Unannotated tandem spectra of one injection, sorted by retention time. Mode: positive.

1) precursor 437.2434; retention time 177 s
#m/z, Rel. Int.
145.0659, 0.49
151.0351, 0.77
161.0703, 0.57
177.0870, 0.52
193.0832, 0.55
217.0479, 0.42
251.1228, 1.00
253.1377, 0.52
265.1383, 0.54
281.1329, 0.57

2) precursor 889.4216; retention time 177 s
#m/z, Rel. Int.
119.0871, 0.06
155.1107, 0.06
193.0846, 0.16
199.1117, 0.12
217.1178, 0.11
247.1327, 0.31
248.1371, 0.07
265.1437, 1.00
266.1418, 0.17
467.1836, 0.09

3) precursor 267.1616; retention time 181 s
#m/z, Rel. Int.
115.0529, 0.68
116.0613, 0.45
128.0615, 1.00
141.0702, 0.45
144.0563, 0.82
145.0623, 0.35
152.0625, 0.36
159.0818, 0.54
160.0495, 0.33
203.0738, 0.41

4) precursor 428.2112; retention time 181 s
#m/z, Rel. Int.
98.9847, 0.07
104.1067, 0.11
124.9995, 0.40
125.0948, 0.06
166.0644, 0.10
171.1022, 0.06
181.0493, 0.07
184.0731, 1.00
185.0732, 0.06
410.1880, 0.06

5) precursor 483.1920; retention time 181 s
#m/z, Rel. Int.
137.0597, 0.29
182.0749, 0.06
194.0741, 0.08
221.0556, 0.07
222.0694, 0.09
265.0848, 0.08
267.1573, 0.09
285.1109, 0.08
297.1138, 0.17
481.2608, 1.00

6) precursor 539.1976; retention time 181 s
#m/z, Rel. Int.
137.0588, 0.34
147.0397, 0.30
163.0756, 0.32
253.1402, 0.31
267.1588, 0.52
281.1376, 0.38
283.1494, 0.39
295.1522, 0.31
297.1653, 1.00
307.1099, 0.31

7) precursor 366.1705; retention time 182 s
#m/z, Rel. Int.
94.0541, 0.04
107.1106, 0.04
121.0639, 0.07
145.1091, 0.04
149.0604, 0.21
150.0671, 0.52
167.0672, 0.06
234.1238, 1.00
235.1268, 0.19
351.2108, 0.05

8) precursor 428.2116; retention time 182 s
#m/z, Rel. Int.
98.9828, 0.08
104.1068, 0.13
125.0001, 0.64
125.0951, 0.06
166.0651, 0.15
184.0739, 1.00
185.0763, 0.10
201.0912, 0.07
410.1938, 0.07
425.1887, 0.07

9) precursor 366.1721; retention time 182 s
#m/z, Rel. Int.
121.0654, 0.06
149.0587, 0.23
150.0666, 0.31
151.0675, 0.06
233.9198, 0.03
234.1240, 1.00
235.1275, 0.20
236.1433, 0.05
301.0386, 0.03
349.1822, 0.04

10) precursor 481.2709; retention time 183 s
#m/z, Rel. Int.
137.0597, 1.00
165.0707, 0.35
194.0723, 0.27
222.0643, 0.34
237.0850, 0.28
265.0825, 0.43
267.1588, 0.69
271.0989, 0.31
285.1125, 0.29
297.1120, 0.58

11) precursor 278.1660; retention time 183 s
#m/z, Rel. Int.
68.0793, 0.13
119.0361, 0.47
120.0386, 0.16
136.0626, 1.00
148.0573, 0.17
167.0633, 0.13
172.0661, 0.21
178.0783, 0.13
232.1530, 0.17
260.1533, 0.15

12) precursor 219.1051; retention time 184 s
#m/z, Rel. Int.
115.0553, 1.00
117.0695, 0.30
128.0625, 0.63
129.0693, 0.62
131.0500, 0.39
145.0673, 0.50
157.0639, 0.52
159.0448, 0.32
174.0667, 0.54
189.0884, 0.30

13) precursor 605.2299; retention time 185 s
#m/z, Rel. Int.
179.0712, 0.55
249.1116, 0.82
250.1104, 0.41
253.0871, 1.00
321.3722, 0.42
335.1660, 0.47
349.1224, 0.41
355.1078, 0.41
397.1298, 0.74
590.1973, 0.56

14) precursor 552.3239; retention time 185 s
#m/z, Rel. Int.
110.0721, 0.51
156.0759, 1.00
181.0492, 0.44
193.0495, 0.29
256.1656, 0.33
265.1422, 0.28
269.1609, 0.63
284.1634, 0.56
307.1526, 0.41
309.1309, 0.29

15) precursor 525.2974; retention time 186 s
#m/z, Rel. Int.
131.0849, 0.19
159.0782, 0.15
181.0542, 0.15
201.0930, 0.22
219.1022, 1.00
220.1047, 0.25
251.0917, 0.16
265.1411, 0.17
267.1570, 0.17
281.1342, 0.22

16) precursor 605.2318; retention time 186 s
#m/z, Rel. Int.
98.9730, 0.54
219.1058, 1.00
227.0676, 0.47
249.1162, 0.82
307.1514, 0.65
341.1132, 0.54
365.1455, 0.46
397.1226, 0.47
445.1828, 0.59
590.1920, 0.64

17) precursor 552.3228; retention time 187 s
#m/z, Rel. Int.
110.0712, 0.68
156.0770, 1.00
171.0776, 0.33
181.0494, 0.73
256.1643, 0.39
269.1599, 0.43
284.1598, 0.33
295.1555, 0.27
307.1591, 0.27
552.3171, 0.27

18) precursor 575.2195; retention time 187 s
#m/z, Rel. Int.
167.0706, 1.00
173.0609, 0.35
181.0491, 0.41
213.0469, 0.37
219.0993, 0.32
231.0530, 0.37
307.1487, 0.41
335.1468, 0.32
387.1393, 0.58
417.1561, 0.43

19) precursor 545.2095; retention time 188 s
#m/z, Rel. Int.
123.0394, 0.88
139.0412, 0.94
161.0950, 0.91
181.0481, 0.76
267.1545, 0.85
277.1069, 0.78
283.1427, 1.00
290.0882, 0.77
291.1142, 0.78
295.1555, 0.80

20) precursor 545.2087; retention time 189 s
#m/z, Rel. Int.
123.0392, 0.62
151.0392, 1.00
167.0693, 0.71
195.0343, 0.73
207.0665, 0.69
225.1154, 0.74
249.1103, 0.76
293.1389, 0.61
295.1466, 0.62
323.1461, 0.78

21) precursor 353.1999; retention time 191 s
#m/z, Rel. Int.
106.0718, 0.33
152.0755, 0.31
153.0408, 0.50
164.1025, 0.34
181.0468, 0.35
191.0961, 0.31
279.1187, 0.55
292.1718, 0.36
310.0762, 0.36
351.1768, 1.00

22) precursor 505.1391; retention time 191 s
#m/z, Rel. Int.
167.0683, 0.31
181.0468, 0.65
202.0778, 0.33
218.0893, 0.37
249.1150, 0.33
263.1231, 0.33
265.1038, 0.37
265.1404, 1.00
267.1238, 0.39
267.1571, 0.51

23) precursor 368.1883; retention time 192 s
#m/z, Rel. Int.
120.0561, 0.09
136.0506, 0.27
148.0507, 1.00
149.0570, 0.23
162.0661, 0.10
175.0733, 0.07
218.1291, 0.84
219.1321, 0.15
236.1386, 0.60
237.1408, 0.15

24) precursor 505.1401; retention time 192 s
#m/z, Rel. Int.
107.0849, 0.27
133.1003, 0.35
137.0940, 0.32
181.0497, 0.63
209.1519, 0.43
247.0966, 0.35
251.1217, 0.35
265.1033, 0.40
265.1400, 1.00
267.1595, 0.29

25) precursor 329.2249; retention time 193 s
#m/z, Rel. Int.
109.1025, 0.41
116.0717, 0.37
130.0998, 0.36
137.0582, 0.41
152.0630, 0.39
155.1057, 0.91
158.0916, 0.49
165.0700, 0.46
175.1190, 1.00
181.0643, 0.39

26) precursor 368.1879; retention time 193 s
#m/z, Rel. Int.
136.0499, 0.24
148.0509, 1.00
149.0563, 0.25
162.0671, 0.10
175.0730, 0.10
176.0816, 0.10
218.1295, 0.97
219.1309, 0.23
236.1399, 0.96
237.1421, 0.10

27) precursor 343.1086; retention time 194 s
#m/z, Rel. Int.
108.0210, 0.08
110.0370, 0.10
123.0077, 0.07
125.0254, 0.08
140.0457, 0.14
153.0565, 0.09
181.0508, 1.00
182.0543, 0.10
209.0907, 0.07
341.1981, 0.06

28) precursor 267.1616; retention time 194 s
#m/z, Rel. Int.
115.0546, 0.63
119.0864, 0.46
129.0683, 0.72
141.0681, 0.73
144.0620, 0.55
157.0618, 0.95
171.0411, 0.47
249.1137, 0.46
249.1450, 1.00
265.1426, 0.72

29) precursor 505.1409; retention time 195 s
#m/z, Rel. Int.
134.1109, 0.08
137.0962, 0.16
181.0498, 0.14
191.1394, 0.07
209.1522, 0.12
221.0428, 0.08
249.1509, 0.09
265.1013, 0.08
265.1388, 0.28
267.1556, 1.00

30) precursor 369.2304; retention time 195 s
#m/z, Rel. Int.
107.0839, 0.28
123.0652, 0.21
133.0956, 0.38
162.0727, 0.32
185.1197, 0.41
218.1298, 0.62
236.1381, 0.27
351.2155, 0.65
367.1680, 0.46
367.2108, 1.00

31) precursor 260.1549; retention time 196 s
#m/z, Rel. Int.
119.0344, 0.10
145.0508, 0.09
160.0620, 1.00
161.0649, 0.14
172.0618, 0.66
173.0676, 0.17
186.0775, 0.15
188.0561, 0.32
189.0639, 0.25
242.1410, 0.08

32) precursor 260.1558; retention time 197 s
#m/z, Rel. Int.
119.0353, 0.24
133.0502, 0.12
145.0512, 0.21
160.0615, 1.00
172.0615, 0.70
173.0692, 0.17
186.0764, 0.15
188.0565, 0.45
189.0647, 0.24
242.1396, 0.11

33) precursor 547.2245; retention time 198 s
#m/z, Rel. Int.
137.0659, 0.25
151.0398, 0.22
163.1081, 0.18
165.0607, 0.18
167.0729, 0.23
181.0435, 0.21
260.1490, 0.17
267.1579, 1.00
302.1090, 0.17
307.1523, 0.35

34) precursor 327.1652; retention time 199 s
#m/z, Rel. Int.
103.0545, 0.40
122.0365, 1.00
129.0679, 0.20
131.0500, 0.31
137.0590, 0.93
145.0611, 0.21
163.0769, 0.27
174.0685, 0.21
219.0771, 0.21
277.0858, 0.19

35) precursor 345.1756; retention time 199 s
#m/z, Rel. Int.
94.0420, 0.11
103.0533, 0.15
117.0701, 0.09
122.0358, 0.54
131.0506, 0.12
137.0608, 1.00
138.0618, 0.14
175.0759, 0.11
181.0490, 0.12
185.1146, 0.37

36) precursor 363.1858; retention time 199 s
#m/z, Rel. Int.
122.0372, 0.33
131.0498, 0.19
131.0873, 0.12
133.0682, 0.12
137.0583, 1.00
138.0622, 0.13
151.0374, 0.12
151.0744, 0.14
163.0770, 0.22
280.1162, 0.11

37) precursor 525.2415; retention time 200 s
#m/z, Rel. Int.
131.0506, 0.15
135.0798, 0.17
137.0594, 1.00
138.0653, 0.15
151.0772, 0.14
163.0760, 0.52
189.0903, 0.16
219.1014, 0.27
267.1570, 0.33
295.1305, 0.17

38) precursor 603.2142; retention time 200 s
#m/z, Rel. Int.
133.0298, 0.84
142.0787, 0.79
181.0513, 0.87
185.0415, 0.64
285.1374, 0.68
341.1536, 0.63
355.2039, 0.64
440.1391, 0.84
441.1472, 1.00
600.3781, 0.64

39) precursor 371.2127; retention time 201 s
#m/z, Rel. Int.
105.0703, 0.27
107.0860, 0.28
115.0541, 0.24
122.0718, 0.33
133.1009, 1.00
137.0956, 0.54
148.0503, 0.46
191.1458, 0.31
218.1276, 0.52
237.1425, 0.36

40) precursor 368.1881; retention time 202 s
#m/z, Rel. Int.
120.0552, 0.13
121.0645, 0.13
136.0503, 0.35
148.0502, 1.00
149.0567, 0.26
162.0642, 0.17
218.1283, 0.99
219.1304, 0.18
236.1396, 0.88
237.1420, 0.14

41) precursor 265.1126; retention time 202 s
#m/z, Rel. Int.
102.0469, 0.29
115.0547, 1.00
128.0613, 0.23
130.0398, 0.21
145.0646, 0.30
147.0431, 0.33
156.0567, 0.70
173.0597, 0.89
190.0612, 0.81
217.0851, 0.45

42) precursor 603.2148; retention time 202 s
#m/z, Rel. Int.
137.0591, 1.00
167.0726, 0.60
181.0506, 0.53
197.0842, 0.47
207.0668, 0.35
301.1093, 0.38
319.1201, 0.42
440.1417, 0.62
441.1506, 0.66
442.1592, 0.37

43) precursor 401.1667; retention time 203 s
#m/z, Rel. Int.
128.0593, 0.53
129.0705, 0.42
156.0553, 1.00
217.0842, 0.90
219.0746, 0.45
247.0744, 0.42
293.0793, 0.46
307.0935, 0.52
308.1022, 0.56
315.0875, 0.74

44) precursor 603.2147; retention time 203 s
#m/z, Rel. Int.
137.0610, 0.46
165.0543, 0.54
167.0708, 0.41
181.0500, 0.70
185.0425, 0.38
197.0821, 0.84
307.1507, 0.35
319.1147, 0.40
331.1181, 1.00
441.1473, 0.60

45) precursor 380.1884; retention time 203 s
#m/z, Rel. Int.
121.0631, 0.03
149.0581, 0.16
150.0662, 0.38
151.0685, 0.03
248.1400, 1.00
249.1422, 0.14

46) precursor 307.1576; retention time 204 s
#m/z, Rel. Int.
133.0643, 0.66
133.1033, 0.70
137.0880, 0.68
200.1293, 0.75
203.0034, 0.76
210.0189, 0.66
210.0420, 0.73
218.0542, 0.66
289.1325, 1.00
292.1652, 0.82

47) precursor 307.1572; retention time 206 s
#m/z, Rel. Int.
97.0026, 0.81
97.8565, 0.64
102.0493, 0.75
119.0351, 0.71
124.0466, 0.64
145.0971, 0.67
156.0916, 0.64
176.0591, 0.87
289.1437, 1.00
305.1319, 0.79

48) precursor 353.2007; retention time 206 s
#m/z, Rel. Int.
96.0803, 0.26
148.0503, 0.52
150.0566, 0.23
255.1700, 0.26
271.7787, 0.24
282.7585, 0.22
327.0836, 0.23
333.2045, 0.27
335.1810, 0.49
351.1776, 1.00

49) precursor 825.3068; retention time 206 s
#m/z, Rel. Int.
149.0601, 0.22
167.0722, 0.25
167.1069, 0.26
175.0375, 0.33
205.0467, 1.00
207.0684, 0.23
218.0546, 0.27
219.0612, 0.38
415.1400, 0.50
429.1530, 0.50

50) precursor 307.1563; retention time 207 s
#m/z, Rel. Int.
124.0887, 0.70
152.0632, 1.00
154.0644, 0.65
155.0846, 0.79
156.0196, 0.66
174.0857, 0.79
187.0411, 0.66
245.0905, 0.67
260.1528, 1.00
289.1350, 0.93

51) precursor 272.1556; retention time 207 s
#m/z, Rel. Int.
119.0478, 0.04
120.0439, 0.04
145.0516, 0.07
152.0621, 0.06
153.0708, 0.06
157.0618, 0.04
165.0715, 0.06
172.0622, 0.73
173.0700, 1.00
174.0761, 0.29

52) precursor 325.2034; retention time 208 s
#m/z, Rel. Int.
93.0705, 0.54
95.0476, 0.56
132.0865, 0.52
166.0763, 0.55
202.0770, 0.58
227.0605, 0.48
245.0718, 0.53
279.1571, 1.00
281.1691, 0.59
323.1822, 0.49

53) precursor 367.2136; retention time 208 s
#m/z, Rel. Int.
76.9138, 0.10
87.9857, 0.09
191.1044, 0.10
218.1334, 0.12
245.0781, 0.11
310.1743, 0.10
347.1828, 0.12
349.1978, 0.38
365.1925, 0.42
367.2084, 1.00

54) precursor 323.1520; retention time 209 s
#m/z, Rel. Int.
97.0633, 0.65
104.9850, 0.60
105.0692, 0.77
161.0699, 0.57
181.0279, 0.59
187.1063, 0.68
203.0429, 0.63
227.0704, 0.57
265.0574, 0.57
321.1671, 1.00

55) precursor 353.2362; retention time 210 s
#m/z, Rel. Int.
145.0323, 0.17
148.0535, 0.15
204.0784, 0.16
260.0756, 0.14
333.1616, 0.24
335.1454, 0.15
335.1888, 0.13
335.1963, 0.13
335.2223, 0.59
351.1774, 1.00

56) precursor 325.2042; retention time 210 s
#m/z, Rel. Int.
105.0705, 0.31
128.0653, 0.39
135.0810, 0.30
141.0652, 0.32
145.0563, 0.28
151.0765, 0.35
159.0345, 0.32
167.0888, 0.30
207.0064, 0.28
323.1815, 1.00

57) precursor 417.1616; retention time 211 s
#m/z, Rel. Int.
115.0565, 0.06
123.0439, 0.12
145.0646, 0.13
152.0454, 0.07
167.0702, 1.00
168.0760, 0.10
173.0606, 0.12
174.0608, 0.06
181.0497, 0.11
233.0785, 0.08

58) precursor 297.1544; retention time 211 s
#m/z, Rel. Int.
103.0551, 0.43
105.0707, 0.46
107.0493, 1.00
115.0506, 0.24
117.0674, 0.17
125.0617, 0.26
133.0652, 0.51
145.0611, 0.21
153.0997, 0.24
171.0683, 0.17

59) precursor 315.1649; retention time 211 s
#m/z, Rel. Int.
103.0539, 0.08
105.0703, 0.17
107.0491, 1.00
108.0541, 0.07
115.0527, 0.03
121.0677, 0.04
131.0468, 0.04
133.0650, 0.20
181.0655, 0.03
283.0963, 0.03

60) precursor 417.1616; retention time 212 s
#m/z, Rel. Int.
115.0529, 0.15
117.0701, 0.12
123.0447, 0.14
145.0623, 0.12
167.0703, 1.00
168.0737, 0.15
173.0607, 0.29
181.0499, 0.40
190.0747, 0.09
288.1431, 0.10

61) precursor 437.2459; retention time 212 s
#m/z, Rel. Int.
107.0481, 0.16
147.0414, 0.15
167.0710, 0.26
181.0488, 0.74
182.0534, 0.19
211.0674, 0.29
277.1041, 0.15
324.1521, 0.39
435.2324, 0.26
437.2469, 1.00

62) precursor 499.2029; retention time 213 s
#m/z, Rel. Int.
122.0656, 0.55
151.0414, 1.00
159.0797, 0.45
161.0597, 0.44
181.0428, 0.50
181.0831, 0.79
211.0737, 0.47
283.1510, 0.44
291.1087, 0.43
497.2693, 0.52

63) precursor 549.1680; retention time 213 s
#m/z, Rel. Int.
135.0824, 0.78
137.0612, 1.00
163.0756, 0.69
179.0683, 0.87
181.0479, 0.91
265.1354, 0.71
267.1529, 0.96
291.1237, 0.79
307.1494, 0.99
337.1977, 0.72

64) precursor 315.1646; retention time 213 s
#m/z, Rel. Int.
103.0563, 0.08
105.0696, 0.23
107.0489, 1.00
108.0533, 0.24
115.0529, 0.11
133.0652, 0.23
134.0712, 0.10
141.0676, 0.08
151.0398, 0.09
225.0525, 0.07

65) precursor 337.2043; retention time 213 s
#m/z, Rel. Int.
93.0577, 0.63
106.0635, 0.60
149.0764, 1.00
159.1148, 0.93
171.0787, 0.53
191.1125, 0.56
203.1153, 0.51
319.1977, 0.80
321.1665, 0.69
335.1813, 0.84

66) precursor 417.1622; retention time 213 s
#m/z, Rel. Int.
115.0527, 0.10
117.0679, 0.08
155.0619, 0.08
167.0703, 1.00
168.0731, 0.12
173.0588, 0.17
181.0502, 0.22
182.0554, 0.05
205.0896, 0.08
235.0948, 0.06

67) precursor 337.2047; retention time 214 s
#m/z, Rel. Int.
111.0442, 0.59
122.9901, 0.59
145.1042, 0.64
157.0994, 0.67
160.0568, 0.87
189.0781, 0.67
192.1352, 0.60
220.0867, 0.64
319.1858, 0.99
335.1795, 1.00

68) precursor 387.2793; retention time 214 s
#m/z, Rel. Int.
137.0602, 0.04
167.0717, 0.02
178.1200, 0.20
181.0511, 0.02
198.0807, 0.02
205.0842, 0.02
205.1313, 1.00
206.1355, 0.12
207.1009, 0.02

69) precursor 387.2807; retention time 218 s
#m/z, Rel. Int.
133.0251, 0.06
151.0369, 0.08
151.0764, 0.07
167.0675, 0.06
178.1211, 0.38
179.1229, 0.08
193.0893, 0.07
205.1312, 1.00
206.1342, 0.13
224.0803, 0.08

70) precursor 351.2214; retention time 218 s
#m/z, Rel. Int.
123.0871, 0.23
148.0849, 0.35
152.0697, 0.23
167.0645, 0.22
235.0907, 0.26
251.1216, 0.33
293.1731, 0.31
333.2068, 1.00
349.1575, 0.33
349.1989, 0.36

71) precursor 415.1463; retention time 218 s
#m/z, Rel. Int.
109.0634, 0.17
152.0459, 0.26
167.0691, 0.48
173.0578, 0.17
181.0488, 0.42
205.0910, 0.15
233.0786, 1.00
234.0805, 0.17
247.1137, 0.13
272.1581, 0.15

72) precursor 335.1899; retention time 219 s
#m/z, Rel. Int.
104.8565, 0.60
123.0401, 0.88
137.0631, 0.62
158.1229, 0.66
172.0032, 0.58
182.0781, 0.58
189.1107, 0.59
196.0510, 0.66
205.0624, 1.00
312.1418, 0.58

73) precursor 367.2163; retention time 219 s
#m/z, Rel. Int.
151.0373, 0.21
189.0652, 0.24
234.1227, 0.26
235.0766, 0.22
251.1251, 1.00
264.1126, 0.21
293.1361, 0.23
309.1658, 0.25
349.1973, 0.24
365.1882, 0.66

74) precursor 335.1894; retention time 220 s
#m/z, Rel. Int.
117.0688, 0.72
167.0672, 0.70
173.1344, 0.62
181.0635, 0.78
199.0670, 0.74
212.0755, 0.62
221.0813, 0.75
254.3001, 0.62
255.0649, 0.78
333.1600, 1.00

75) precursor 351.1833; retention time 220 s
#m/z, Rel. Int.
149.0836, 0.19
172.0462, 0.15
235.0937, 1.00
235.1263, 0.16
236.0962, 0.39
277.1055, 0.26
333.2037, 0.17
341.2563, 0.15
349.1601, 0.19
349.1967, 0.45

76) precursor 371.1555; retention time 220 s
#m/z, Rel. Int.
115.0556, 0.24
128.0624, 0.37
167.0699, 1.00
175.0780, 0.32
206.0716, 0.31
246.0639, 0.29
261.0855, 0.28
263.0652, 0.24
278.0887, 0.25
307.0906, 0.25

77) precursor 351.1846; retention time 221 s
#m/z, Rel. Int.
145.0634, 0.14
146.0783, 0.13
151.0422, 0.19
211.0877, 0.14
235.0946, 1.00
277.1064, 0.22
331.1779, 0.14
335.2032, 0.13
349.1638, 0.31
349.1967, 0.45

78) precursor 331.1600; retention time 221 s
#m/z, Rel. Int.
123.0456, 0.65
137.0604, 1.00
152.0613, 0.61
154.0737, 0.47
165.0670, 0.48
181.0638, 0.54
182.0713, 0.66
195.0801, 0.49
210.0685, 0.74
223.0753, 0.54

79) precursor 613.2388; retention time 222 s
#m/z, Rel. Int.
145.0635, 0.09
167.0705, 1.00
168.0741, 0.18
173.0601, 0.26
181.0505, 0.33
233.0844, 0.11
357.1297, 0.09
385.1263, 0.10
387.1394, 0.13
417.1531, 0.11

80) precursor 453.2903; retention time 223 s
#m/z, Rel. Int.
105.0684, 0.13
160.0768, 0.15
239.0907, 0.14
277.1252, 0.14
335.1812, 0.13
379.2057, 0.13
433.2625, 0.22
434.2555, 0.12
435.2700, 0.29
451.2665, 1.00

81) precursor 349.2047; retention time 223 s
#m/z, Rel. Int.
141.0702, 0.38
159.0770, 0.56
169.9853, 0.38
181.0545, 0.36
189.1244, 0.48
213.0633, 0.37
217.1444, 0.38
251.0883, 0.47
333.2025, 0.49
349.2008, 1.00

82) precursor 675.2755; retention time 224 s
#m/z, Rel. Int.
125.0619, 0.04
137.0592, 0.10
151.0399, 1.00
152.0426, 0.15
163.0765, 0.06
169.0494, 0.13
177.0930, 0.04
181.0490, 0.11
295.0816, 0.06
313.0913, 0.07

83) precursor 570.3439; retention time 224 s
#m/z, Rel. Int.
104.1056, 0.12
124.9991, 0.17
147.0406, 0.06
166.0594, 0.05
184.0736, 1.00
185.0759, 0.07
186.0787, 0.06
189.0916, 0.09
209.1166, 0.06
567.3143, 0.07

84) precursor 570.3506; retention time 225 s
#m/z, Rel. Int.
104.1076, 0.19
125.0008, 0.24
137.0605, 0.14
165.0947, 0.11
167.0687, 0.14
184.0736, 1.00
185.0603, 0.14
306.1370, 0.11
325.1653, 0.12
552.3334, 0.14

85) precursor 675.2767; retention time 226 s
#m/z, Rel. Int.
151.0384, 1.00
152.0418, 0.14
169.0482, 0.07
181.0488, 0.15
259.0853, 0.08
265.0883, 0.07
297.1113, 0.09
357.1262, 0.07
401.1372, 0.10
433.1798, 0.09

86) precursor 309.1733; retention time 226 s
#m/z, Rel. Int.
119.0840, 0.51
120.0522, 0.51
120.0938, 0.56
122.0336, 0.52
123.0861, 0.61
141.0697, 1.00
167.0717, 0.80
171.1227, 0.61
181.0918, 0.68
307.1813, 0.63

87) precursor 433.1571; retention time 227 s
#m/z, Rel. Int.
107.0497, 0.15
131.0492, 0.22
153.0527, 0.14
161.0569, 0.16
173.0637, 0.15
181.0500, 1.00
193.0881, 0.16
221.0789, 0.26
249.1465, 0.21
335.1751, 0.13

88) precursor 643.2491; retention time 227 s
#m/z, Rel. Int.
167.0706, 1.00
173.0582, 0.28
181.0489, 0.62
181.0958, 0.24
184.0697, 0.34
191.0672, 0.31
379.2070, 0.27
386.1299, 0.26
387.1396, 0.29
417.1464, 0.33

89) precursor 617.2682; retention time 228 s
#m/z, Rel. Int.
117.0709, 0.38
145.0623, 0.39
167.0710, 1.00
168.0745, 0.45
181.0487, 0.86
221.1420, 0.41
307.1552, 0.46
335.0963, 0.45
349.1966, 0.67
391.2115, 0.41

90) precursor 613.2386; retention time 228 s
#m/z, Rel. Int.
107.0494, 0.12
167.0696, 1.00
168.0736, 0.12
173.0591, 0.19
181.0492, 0.45
205.0872, 0.11
385.1273, 0.14
610.2343, 0.12
611.3334, 0.15
613.2313, 0.14

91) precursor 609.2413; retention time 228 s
#m/z, Rel. Int.
115.0563, 0.23
167.0721, 1.00
173.0613, 0.24
181.0500, 0.36
325.0937, 0.22
335.1762, 0.22
349.1974, 0.35
387.1406, 0.21
412.1490, 0.53
607.2203, 0.36

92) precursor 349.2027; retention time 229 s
#m/z, Rel. Int.
128.0652, 0.17
129.0844, 0.14
158.0964, 0.18
159.1202, 0.18
174.0670, 0.12
181.1240, 0.16
185.0525, 0.12
333.2046, 0.22
347.1499, 0.15
349.1990, 1.00

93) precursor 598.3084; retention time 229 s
#m/z, Rel. Int.
98.9833, 0.04
124.9994, 0.18
125.0949, 0.03
166.0598, 0.03
167.0700, 0.05
181.0508, 0.03
184.0730, 1.00
185.0787, 0.06
595.3453, 0.06
596.3442, 0.05

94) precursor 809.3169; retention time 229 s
#m/z, Rel. Int.
167.0702, 1.00
168.0731, 0.16
173.0599, 0.31
181.0500, 0.46
233.0807, 0.17
235.0939, 0.16
385.1269, 0.33
387.1382, 0.19
451.2640, 0.13
613.2267, 0.48

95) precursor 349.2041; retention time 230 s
#m/z, Rel. Int.
109.0620, 0.90
123.0871, 0.68
130.0850, 0.66
131.0872, 0.97
193.0278, 0.59
197.0017, 0.60
251.1250, 0.61
271.1296, 0.65
333.2015, 0.71
347.1829, 1.00

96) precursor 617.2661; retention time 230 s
#m/z, Rel. Int.
131.0826, 0.45
167.0701, 1.00
168.0741, 0.40
173.0899, 0.32
179.0631, 0.36
181.0497, 0.50
377.1870, 0.33
437.2126, 0.73
561.2063, 0.66
615.2438, 0.83

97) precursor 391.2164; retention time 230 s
#m/z, Rel. Int.
149.0238, 0.32
167.0697, 0.81
174.0696, 0.27
180.0765, 0.33
209.1163, 0.28
219.0860, 0.58
277.0834, 0.27
373.1985, 0.79
389.2082, 0.49
389.2480, 1.00

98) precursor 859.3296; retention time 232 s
#m/z, Rel. Int.
123.0804, 0.09
151.0740, 0.08
167.0696, 0.10
177.0916, 0.12
195.1085, 0.08
273.1629, 0.09
279.0893, 0.11
426.0926, 0.09
441.1526, 1.00
442.1572, 0.28

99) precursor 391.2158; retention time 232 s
#m/z, Rel. Int.
115.0577, 0.20
123.0841, 0.15
149.0227, 0.29
162.0648, 0.19
175.0755, 0.29
212.0712, 0.18
240.0747, 0.17
333.1726, 0.18
389.2529, 0.15
391.2119, 1.00

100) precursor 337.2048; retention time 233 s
#m/z, Rel. Int.
84.0319, 0.29
121.0985, 0.29
124.1085, 0.27
151.0731, 0.33
183.1074, 0.28
206.1192, 0.30
217.0683, 0.28
267.0749, 0.32
319.1887, 0.51
335.1835, 1.00

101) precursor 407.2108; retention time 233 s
#m/z, Rel. Int.
105.0725, 0.18
233.1128, 0.24
235.1135, 0.26
251.1273, 1.00
252.1285, 0.52
265.1449, 0.35
293.1359, 0.40
389.2027, 0.26
405.1931, 0.23
405.2286, 0.35

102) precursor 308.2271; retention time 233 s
#m/z, Rel. Int.
94.0645, 0.17
122.0606, 1.00
123.0671, 0.44
136.0757, 0.67
137.0814, 0.15
179.1300, 0.27
192.1380, 0.26
206.1550, 0.18
262.2154, 0.16
290.2102, 0.82

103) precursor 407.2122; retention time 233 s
#m/z, Rel. Int.
99.0423, 0.16
123.0439, 0.15
233.1134, 0.13
244.1231, 0.12
251.1249, 1.00
265.1375, 0.13
293.1386, 0.20
337.2238, 0.13
389.1915, 0.14
404.2224, 0.14

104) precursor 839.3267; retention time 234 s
#m/z, Rel. Int.
167.0717, 1.00
168.0743, 0.22
173.0604, 0.26
181.0501, 0.68
233.0816, 0.27
234.0893, 0.30
385.1323, 0.37
415.1358, 0.22
417.1523, 0.25
613.2233, 0.22

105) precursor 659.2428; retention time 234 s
#m/z, Rel. Int.
107.0488, 0.10
153.0547, 0.10
167.0697, 0.11
175.0783, 0.09
181.0497, 1.00
182.0520, 0.16
217.0852, 0.10
235.0946, 0.16
331.1077, 0.08
349.2016, 0.09

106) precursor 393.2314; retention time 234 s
#m/z, Rel. Int.
143.0847, 0.24
149.0277, 0.17
149.0958, 0.21
167.0737, 0.17
179.0742, 0.19
227.1143, 0.18
291.1540, 0.15
375.2106, 0.25
391.2030, 0.24
393.2257, 1.00

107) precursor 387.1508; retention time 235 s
#m/z, Rel. Int.
189.0666, 0.88
205.0667, 1.00
219.0828, 0.89
233.0595, 0.82
234.0666, 0.81
250.0602, 0.89
263.0707, 0.83
275.0692, 0.85
290.0904, 0.88
305.0781, 0.82

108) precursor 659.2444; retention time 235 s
#m/z, Rel. Int.
161.0575, 0.11
167.0704, 0.10
175.0746, 0.11
181.0492, 1.00
182.0521, 0.15
233.0819, 0.11
235.0966, 0.16
335.1825, 0.08
351.2131, 0.09
415.1366, 0.10

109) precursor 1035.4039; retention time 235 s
#m/z, Rel. Int.
167.0694, 1.00
173.0612, 0.44
181.0488, 0.93
209.0817, 0.42
233.0808, 0.54
385.1334, 0.35
387.1402, 0.42
417.1585, 0.36
613.2238, 0.71
614.2214, 0.35

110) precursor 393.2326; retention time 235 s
#m/z, Rel. Int.
91.0538, 0.26
105.0689, 0.24
129.0695, 0.27
144.0950, 0.35
167.0676, 0.26
183.0724, 0.33
183.1181, 0.38
235.0996, 0.25
375.2264, 0.24
391.2074, 1.00

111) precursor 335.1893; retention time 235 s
#m/z, Rel. Int.
107.0818, 0.88
137.0616, 1.00
138.0651, 0.54
151.0412, 0.76
167.0696, 0.97
195.0972, 0.95
199.2550, 0.61
200.0971, 0.74
242.1663, 0.63
271.1166, 0.54

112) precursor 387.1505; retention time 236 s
#m/z, Rel. Int.
206.0711, 0.58
219.0796, 0.57
220.0869, 0.57
233.0585, 0.72
234.0665, 0.77
247.0721, 1.00
251.0687, 0.67
277.0835, 0.69
305.0808, 0.71
319.0964, 0.64

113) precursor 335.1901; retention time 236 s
#m/z, Rel. Int.
81.9141, 0.45
95.0770, 0.50
122.0368, 0.79
131.0507, 0.45
133.1060, 0.45
152.0458, 0.43
153.0577, 0.42
165.0896, 0.43
167.0717, 1.00
183.0318, 0.44

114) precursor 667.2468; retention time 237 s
#m/z, Rel. Int.
105.0684, 0.44
151.0754, 0.56
167.0676, 0.52
207.1301, 0.46
249.1094, 0.82
251.1295, 0.48
351.2160, 0.83
352.2182, 0.67
440.1452, 1.00
665.3351, 0.44

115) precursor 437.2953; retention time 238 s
#m/z, Rel. Int.
97.0632, 0.18
149.0577, 0.12
181.0482, 0.15
245.1290, 0.14
295.1532, 0.19
377.2224, 0.26
378.2339, 0.12
418.0561, 0.13
419.2795, 0.26
435.2350, 1.00

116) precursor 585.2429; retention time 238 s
#m/z, Rel. Int.
151.0414, 0.43
153.0542, 0.52
184.0733, 0.95
253.0831, 0.42
309.1088, 0.40
313.1062, 0.53
325.1075, 0.53
327.1215, 1.00
357.1277, 0.43
583.3787, 0.66

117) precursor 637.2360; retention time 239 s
#m/z, Rel. Int.
181.0504, 0.31
184.0726, 0.25
293.1647, 0.23
335.1820, 0.51
336.1866, 0.40
351.2150, 0.47
365.1948, 0.31
440.1411, 1.00
635.2076, 0.24
635.3693, 0.42

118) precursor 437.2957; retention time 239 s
#m/z, Rel. Int.
209.0818, 0.23
235.0958, 0.28
337.2128, 0.23
377.2331, 0.32
417.2247, 0.21
417.2652, 0.30
419.2307, 0.29
420.2784, 0.22
435.2336, 1.00
435.2663, 0.84

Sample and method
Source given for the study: LapTop
Mass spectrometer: maXis
Study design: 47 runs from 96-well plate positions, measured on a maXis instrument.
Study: LapTop v2
Accession: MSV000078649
